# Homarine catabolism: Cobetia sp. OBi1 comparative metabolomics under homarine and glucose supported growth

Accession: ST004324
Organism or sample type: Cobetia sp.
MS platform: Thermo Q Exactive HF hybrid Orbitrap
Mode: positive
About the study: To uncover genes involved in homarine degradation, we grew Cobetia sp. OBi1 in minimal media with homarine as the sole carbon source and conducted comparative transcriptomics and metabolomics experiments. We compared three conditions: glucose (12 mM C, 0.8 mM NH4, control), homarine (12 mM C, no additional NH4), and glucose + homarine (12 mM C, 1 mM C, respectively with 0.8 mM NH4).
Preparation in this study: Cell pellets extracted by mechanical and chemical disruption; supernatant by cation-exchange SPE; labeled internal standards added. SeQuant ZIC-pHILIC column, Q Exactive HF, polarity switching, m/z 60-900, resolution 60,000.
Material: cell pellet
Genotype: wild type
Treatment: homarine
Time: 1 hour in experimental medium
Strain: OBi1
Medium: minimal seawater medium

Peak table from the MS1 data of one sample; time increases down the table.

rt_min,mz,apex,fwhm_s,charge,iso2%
18.32,95.044,7.7e3,6,-,-
18.34,232.912,1.0e4,96,-,-
18.34,261.121,8.7e3,27,-,-
18.36,202.964,1.5e4,115,-,-
18.38,224.909,1.2e4,114,-,-
18.39,230.916,2.4e4,115,-,-
18.39,216.979,1.2e4,90,-,-
18.41,198.008,9.0e3,93,-,-
18.41,126.092,8.3e3,17,-,-
18.43,300.885,8.2e3,22,-,-
18.45,431.014,8.4e3,20,-,-
18.48,145.097,7.8e3,27,-,-
18.50,111.081,8.3e3,49,-,-
18.50,292.908,7.9e3,44,-,-
18.53,402.884,7.9e3,14,-,-
18.55,313.000,8.0e3,25,-,-
18.59,300.885,8.5e3,30,-,-
18.69,274.936,9.2e3,34,-,-
18.69,140.107,8.0e3,40,-,-
18.73,492.324,7.5e3,7,-,-
18.73,165.030,7.5e3,15,-,-
18.83,373.946,9.1e3,70,-,-
18.85,124.041,6.1e4,37,-,-
18.87,197.101,1.9e4,28,-,-
18.87,279.159,8.2e3,38,-,-
18.87,209.154,8.0e3,64,-,-
18.87,158.093,7.5e3,16,-,-
18.88,138.105,5.2e4,9,-,-
18.88,183.078,8.5e3,28,-,-
18.88,324.077,8.3e3,12,-,-
18.90,120.056,2.6e4,23,-,-
18.90,97.051,1.1e4,12,-,-
18.92,122.060,8.4e3,7,-,-
18.92,179.064,8.2e3,15,-,-
18.93,229.091,6.3e4,27,-,-
18.93,286.249,1.1e4,147,-,-
18.93,219.083,1.0e4,29,-,-
18.93,63.064,8.3e3,7,-,-
18.93,77.039,7.7e3,40,-,-
18.95,159.077,8.6e4,5,-,-
18.95,184.130,7.0e4,29,-,-
18.95,161.092,4.8e4,6,-,-
18.95,153.090,3.4e4,10,-,-
18.95,162.076,3.1e4,6,-,-
18.95,141.074,2.0e4,11,-,-
18.95,130.050,1.9e4,20,-,-
18.95,291.069,1.4e4,7,-,-
18.95,82.945,1.0e4,9,-,-
18.95,155.087,9.4e3,7,-,-
18.95,174.113,8.7e3,45,-,-
18.95,229.117,8.7e3,23,-,-
18.95,139.087,8.1e3,45,-,-
18.95,95.069,8.1e3,15,-,-
18.97,122.085,4.1e4,30,-,-
18.97,148.061,3.0e4,5,-,-
18.97,196.108,2.9e4,6,-,-
18.97,117.114,1.6e4,20,-,-
18.97,230.085,1.6e4,14,-,-
18.97,223.083,1.2e4,26,-,-
18.97,145.097,9.3e3,16,-,-
18.97,250.051,8.9e3,39,-,-
18.97,61.062,8.7e3,65,-,-
18.97,182.032,8.4e3,8,-,-
18.97,396.395,8.3e3,10,-,-
18.97,171.138,7.6e3,28,-,-
18.97,245.065,7.6e3,18,-,-
18.98,167.104,3.0e4,28,-,-
18.98,248.123,2.8e4,31,-,-
18.98,247.089,2.4e4,29,-,-
18.98,130.098,1.5e4,37,-,-
18.98,269.084,1.3e4,18,-,-
18.98,136.087,9.9e3,82,-,-
18.98,187.978,8.4e3,14,-,-
19.00,287.082,9.6e3,27,-,-
19.00,179.054,8.3e3,60,-,-
19.02,176.116,9.0e3,31,-,-
19.03,80.948,2.8e4,16,-,-
19.03,195.088,1.4e4,14,-,-
19.03,99.067,9.1e3,10,-,-
19.03,104.107,8.2e3,12,-,-
19.03,93.074,7.8e3,17,-,-
19.05,75.076,9.6e3,34,-,-
19.12,411.989,3.2e4,264,-,-
19.12,60.067,9.0e3,28,-,-
19.12,82.066,8.7e3,50,-,-
19.12,136.950,8.3e3,11,-,-
19.12,187.127,7.6e3,8,-,-
19.14,144.081,1.1e4,25,-,-
19.14,167.013,9.2e3,25,-,-
19.14,116.144,7.9e3,42,-,-
19.17,107.086,7.6e3,13,-,-
19.19,136.103,1.0e4,21,-,-
19.19,165.063,8.6e3,20,-,-
19.22,179.064,8.8e3,12,-,-
19.27,136.950,8.1e3,24,-,-
19.29,188.128,8.4e3,43,-,-
19.31,176.962,1.0e4,96,-,-
19.33,250.942,9.6e3,82,-,-
19.36,80.948,9.7e3,21,-,-
19.36,284.197,8.4e3,36,-,-
19.36,165.030,8.2e3,23,-,-
19.36,180.895,7.9e3,19,-,-
19.38,401.887,9.0e3,14,-,-
19.43,124.041,6.5e4,52,-,-
19.53,95.044,8.2e3,8,-,-
19.53,96.958,8.2e3,32,-,-
19.55,120.056,2.9e4,15,-,-
19.55,106.066,1.9e4,15,-,-
19.55,107.061,1.8e4,22,-,-
19.55,137.057,1.3e4,7,-,-
19.55,183.993,8.9e3,24,-,-
19.57,95.050,8.9e4,104,-,-
19.57,96.056,5.7e4,6,-,-
19.57,97.051,1.1e4,37,-,-
19.57,120.081,9.8e3,24,-,-
19.57,128.082,8.1e3,34,-,-
19.58,447.347,2.9e4,5,1,-
19.58,85.051,2.2e4,12,-,-
19.58,533.326,1.9e4,4,-,-
19.58,209.154,8.2e3,66,-,-
19.60,113.046,1.7e4,50,-,-
19.60,134.097,1.1e4,52,-,-
19.60,222.950,1.0e4,48,-,-
19.60,214.180,8.0e3,15,-,-
19.60,392.288,7.8e3,62,-,-
19.62,166.966,8.2e3,30,-,-
19.62,101.060,7.5e3,22,-,-
19.64,148.112,1.1e4,62,-,-
19.64,70.041,8.3e3,13,-,-
19.64,104.107,7.6e3,67,-,-
19.65,108.045,7.9e3,9,-,-
19.65,250.051,7.6e3,14,-,-
19.65,129.102,7.6e3,12,-,-
19.67,179.035,1.2e4,136,-,-
19.67,277.098,9.0e3,59,-,-
19.67,99.092,8.1e3,29,-,-
19.67,164.034,8.1e3,23,-,-
19.67,220.932,8.1e3,44,-,-
19.67,140.107,7.9e3,24,-,-
19.67,156.138,7.8e3,30,-,-
19.67,165.063,7.5e3,30,-,-
19.69,226.994,8.1e3,27,-,-
19.69,296.918,8.0e3,30,-,-
19.70,73.085,9.0e3,9,-,-
19.72,453.880,8.7e3,11,-,-
19.72,150.091,7.8e3,24,-,-
19.74,122.946,9.2e3,21,-,-
19.74,431.014,8.1e3,17,-,-
19.79,216.095,1.5e4,46,-,-
19.79,179.064,1.0e4,25,-,-
19.79,149.117,9.4e3,46,-,-
19.81,447.926,7.5e3,58,-,-
19.82,290.975,9.0e3,50,-,-
19.82,139.087,9.0e3,22,-,-
19.82,224.100,8.3e3,41,-,-
19.82,116.144,7.8e3,20,-,-
19.82,183.975,7.8e3,14,-,-
19.82,156.102,7.6e3,9,-,-
19.82,140.107,7.5e3,20,-,-
19.84,164.082,2.4e4,35,-,-
19.84,77.039,1.1e4,36,-,-
19.84,98.080,8.1e3,54,-,-
19.86,111.081,8.7e3,56,-,-
19.86,198.944,7.7e3,15,-,-
19.89,61.061,9.4e3,40,-,-
19.91,80.948,1.1e4,72,-,-
19.91,343.295,7.5e3,9,-,-
19.92,256.095,2.1e4,31,-,-
19.92,220.133,8.6e3,14,-,-
19.94,60.067,9.4e3,41,-,-
19.94,164.034,7.7e3,18,-,-
19.97,137.071,8.9e3,13,-,-
19.97,141.114,8.8e3,5,-,-
19.97,113.060,7.8e3,7,-,-
19.99,119.061,7.3e4,37,-,-
19.99,106.029,3.8e4,40,-,-
19.99,126.055,9.1e3,20,-,-
19.99,65.020,7.5e3,33,-,-
20.01,72.045,9.4e3,43,-,-
20.01,226.997,7.8e3,17,-,-
20.01,102.075,7.7e3,27,-,-
20.01,106.046,7.5e3,17,-,-
20.02,124.053,2.4e4,28,-,-
20.02,179.011,8.4e3,26,-,-
20.06,114.559,1.3e4,146,-,-
20.06,382.877,7.7e3,28,-,-
20.07,412.889,9.6e3,71,-,-
20.09,176.962,1.0e4,76,-,-
20.09,420.332,9.6e3,62,-,-
20.09,183.975,8.0e3,17,-,-
20.11,179.054,8.5e3,22,-,-
20.11,300.943,8.0e3,26,-,-
20.11,180.109,7.6e3,38,-,-
20.18,148.112,8.5e3,61,-,-
20.18,164.034,8.4e3,109,-,-
20.18,98.080,8.0e3,13,-,-
20.19,98.985,7.6e3,10,-,-
20.21,128.082,8.4e3,12,-,-
20.21,82.066,7.7e3,20,-,-
20.23,382.130,8.3e3,33,-,-
